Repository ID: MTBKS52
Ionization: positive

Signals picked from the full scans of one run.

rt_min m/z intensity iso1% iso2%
17.67 906.750 1.3e2 - -
17.67 566.851 1.7e2 - -
17.67 362.910 1.5e2 - -
17.68 770.791 1.8e2 - -
17.68 702.812 1.6e2 - -
17.69 226.946 3.5e2 - -
17.69 838.774 1.3e2 - -
17.70 430.892 2.7e2 - -
17.70 158.965 1.7e2 - -
17.70 634.833 1.6e2 16 -
17.70 498.870 1.5e2 - -
17.73 430.886 2.3e2 - -
17.81 486.793 4.6e2 - -
17.81 144.982 3.7e2 - -
17.81 527.818 2.1e2 - -
17.81 146.982 2.0e2 - -
17.82 149.955 2.4e2 - -
17.83 223.983 1.6e2 20 -
17.83 115.970 1.2e2 - -
17.83 467.245 1.1e2 - -
17.83 223.985 1.5e2 - -
17.83 284.899 9.9e1 - -
17.83 300.883 9.5e1 - -
17.87 282.904 1.2e2 - -
17.88 241.876 4.9e2 22 -
17.88 282.900 1.2e2 - -
17.89 258.879 1.6e2 - -
17.94 182.981 1.9e2 - -
17.94 303.875 9.4e1 - -
17.94 158.961 4.4e2 - -
17.94 154.990 1.9e2 - -
17.94 128.955 1.9e2 10 -
17.94 186.955 1.6e2 13 -
17.95 110.022 2.2e2 - -
17.96 130.969 2.7e2 - -
17.97 111.981 1.1e2 - -
18.10 113.965 5.8e2 - -
18.16 246.856 1.4e2 - -
18.18 141.958 6.1e2 13 -
